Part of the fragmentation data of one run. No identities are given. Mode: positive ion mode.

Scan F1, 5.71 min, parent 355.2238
355.2250 / 999
337.2152 / 825
315.2337 / 576
318.3588 / 348
99.1189 / 337
213.1414 / 337
91.0544 / 331
338.2508 / 320
288.9223 / 304
293.1787 / 293
280.1801 / 282
294.1633 / 277
177.1621 / 271
261.2251 / 271

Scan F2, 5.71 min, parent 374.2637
315.2299 / 999
109.0679 / 439
293.2298 / 433
315.2944 / 427
249.2146 / 397
297.2159 / 361
147.0819 / 331
220.9445 / 325
201.1495 / 307
316.2384 / 301
163.1123 / 271
191.1411 / 271
227.1666 / 259
255.2290 / 253

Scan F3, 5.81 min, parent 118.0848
118.0864 / 999
83.9612 / 380
91.0526 / 243

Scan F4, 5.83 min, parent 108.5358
98.5114 / 999
97.5105 / 606
99.5290 / 546
100.1369 / 418
89.5055 / 384

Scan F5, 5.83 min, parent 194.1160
194.1150 / 999
131.0804 / 579
137.0626 / 435
133.0841 / 420
133.1460 / 145

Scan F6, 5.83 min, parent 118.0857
118.0861 / 999
107.5152 / 248

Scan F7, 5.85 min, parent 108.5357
97.5124 / 999
99.8704 / 548
87.0060 / 540
98.5101 / 475
106.5218 / 450
88.5264 / 287
100.2721 / 98

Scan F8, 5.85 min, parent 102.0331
88.0233 / 999
97.0275 / 890
79.0176 / 561
98.0254 / 467

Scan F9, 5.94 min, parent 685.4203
685.4249 / 999
683.4066 / 581
245.1452 / 500
682.1824 / 462
118.9714 / 425
203.0657 / 425
217.1373 / 418
579.8481 / 418
665.0732 / 410
371.2406 / 403
227.1318 / 395
502.2492 / 395
651.1556 / 388
184.0699 / 373

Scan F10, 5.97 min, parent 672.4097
421.3386 / 999
447.2441 / 525
225.1308 / 511
447.3156 / 481
621.4030 / 481
107.0871 / 444
217.0759 / 444
111.0836 / 422
251.1611 / 414
297.3017 / 414
263.1663 / 407
313.2821 / 407
240.2428 / 400
322.2191 / 392

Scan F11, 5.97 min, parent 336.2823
280.0604 / 999
158.9650 / 891
111.0061 / 860
115.0641 / 830
232.9409 / 815
336.2814 / 815
317.2992 / 799
278.8905 / 738
254.2138 / 692
291.1942 / 692
259.8903 / 599
306.0129 / 246

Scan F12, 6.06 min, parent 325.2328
325.2347 / 999
240.0978 / 280
231.1510 / 251
281.2921 / 230
167.0714 / 225
304.2140 / 217
279.2458 / 208
258.1049 / 196
267.2584 / 191
260.9906 / 187
163.1047 / 183
291.2348 / 149
175.1321 / 145
307.2660 / 98

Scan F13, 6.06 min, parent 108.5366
98.5141 / 999
98.0175 / 581
97.5115 / 460
100.2343 / 290

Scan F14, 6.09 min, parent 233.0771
233.0784 / 999
217.1138 / 548
179.1145 / 537
218.1080 / 430
226.1340 / 129

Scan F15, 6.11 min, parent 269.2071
269.2084 / 999
251.1421 / 502
235.2097 / 353
85.0998 / 329
209.9446 / 305
205.1959 / 251
113.0978 / 239
264.9397 / 197
137.1277 / 185
210.0426 / 84

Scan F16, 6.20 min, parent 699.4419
699.4442 / 999
613.3644 / 220
489.3022 / 210
344.8789 / 207
290.9467 / 204
496.3325 / 204
512.3417 / 197
602.8050 / 194
493.2635 / 191
626.1626 / 181
697.3393 / 181
462.3194 / 172
191.1302 / 165
224.1595 / 165

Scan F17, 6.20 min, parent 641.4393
95.0856 / 999
623.4258 / 798
343.1827 / 613
173.0966 / 596
410.3312 / 596
119.0886 / 571
138.1353 / 571
639.4147 / 562
234.1440 / 529
111.0816 / 504
451.3062 / 495
201.1609 / 487
350.2269 / 470
254.1060 / 462

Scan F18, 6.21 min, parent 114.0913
114.0891 / 999
104.5287 / 232

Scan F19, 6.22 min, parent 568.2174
149.0585 / 999
341.1029 / 536
193.0869 / 375
105.0369 / 217
342.1041 / 207
568.2192 / 173
536.9981 / 168
104.9601 / 156
509.1744 / 149
333.2496 / 146
133.0933 / 144
498.7582 / 141
551.3182 / 141
554.3798 / 139

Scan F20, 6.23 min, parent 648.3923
245.1423 / 999
274.8221 / 648
227.1368 / 593
195.2334 / 570
411.2661 / 507
354.2266 / 500
397.2307 / 484
181.9347 / 476
223.1338 / 460
291.1537 / 460
593.3685 / 460
330.9347 / 445
388.9716 / 437
646.3974 / 437

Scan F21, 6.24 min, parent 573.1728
573.1735 / 999
547.3110 / 145
189.1154 / 141
531.3007 / 137
141.0714 / 131
233.1199 / 118
133.0840 / 115
389.3362 / 115
175.1138 / 111
359.0244 / 109
200.9833 / 105
192.1071 / 100
443.2089 / 100
505.1718 / 100

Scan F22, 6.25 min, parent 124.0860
124.0848 / 999
97.0242 / 343
115.9122 / 37

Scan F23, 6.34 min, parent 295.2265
277.2166 / 999
131.0167 / 496
231.2178 / 405
93.0687 / 392
157.0933 / 392
158.1015 / 379
278.2195 / 372
240.7454 / 340
167.1384 / 333
97.0634 / 320
175.1166 / 320
259.2083 / 307
90.9729 / 300
158.9601 / 300

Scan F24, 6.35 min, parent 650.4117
339.1505 / 999
348.8816 / 541
89.0641 / 477
141.1234 / 451
361.2013 / 451
241.1096 / 445
571.4578 / 445
327.3461 / 425
644.0886 / 425
291.2352 / 419
339.7225 / 406
245.1548 / 393
596.1078 / 393
197.1464 / 387

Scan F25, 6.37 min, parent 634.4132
598.3522 / 999
177.1136 / 947
629.0763 / 947
365.1371 / 921
580.3560 / 921
265.1373 / 895
429.2787 / 869
147.0844 / 843
339.1562 / 830
327.2202 / 804
91.0545 / 779
353.2021 / 779
279.1463 / 765
221.1339 / 739

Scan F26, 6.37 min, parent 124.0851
124.0850 / 999
111.6711 / 247

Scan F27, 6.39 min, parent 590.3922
93.0727 / 999
133.0912 / 845
299.1596 / 768
222.0190 / 746
411.1740 / 746
88.0447 / 703
383.7439 / 692
587.0474 / 692
263.0797 / 670
585.0501 / 670
221.1343 / 637
177.1100 / 626
292.2270 / 626
295.2253 / 626

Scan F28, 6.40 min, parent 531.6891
199.1194 / 999
265.1571 / 902
147.0822 / 719
495.3396 / 683
384.7726 / 605
95.0818 / 596
342.6863 / 596
485.9447 / 596
325.6725 / 587
526.0363 / 587
107.0850 / 579
287.1736 / 570
212.1284 / 561
227.1237 / 561

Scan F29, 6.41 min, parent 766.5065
766.5057 / 999
177.1088 / 330
87.0421 / 308
727.3597 / 303
168.1089 / 299
331.2426 / 290
421.1625 / 276
299.1424 / 268
121.0624 / 254
720.3691 / 254
221.1430 / 250
133.0822 / 245
164.1043 / 245
208.1027 / 245

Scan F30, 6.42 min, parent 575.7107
178.0809 / 999
146.0473 / 948
319.1864 / 835
89.0576 / 759
200.1249 / 759
221.1371 / 759
265.1668 / 759
215.0862 / 734
570.0297 / 683
455.3322 / 658
496.2491 / 645
113.1002 / 632
256.0241 / 620
447.1608 / 620

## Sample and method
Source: Homo sapiens
Instrument: maXis
Study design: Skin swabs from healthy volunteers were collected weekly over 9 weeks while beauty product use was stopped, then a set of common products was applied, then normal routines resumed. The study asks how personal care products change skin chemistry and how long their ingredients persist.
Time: week 0.5
Material: skin swab, Foot
Method: C18 positive ESI, maXis Q-TOF
Clinical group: healthy
Treatment: personal products before study
Title: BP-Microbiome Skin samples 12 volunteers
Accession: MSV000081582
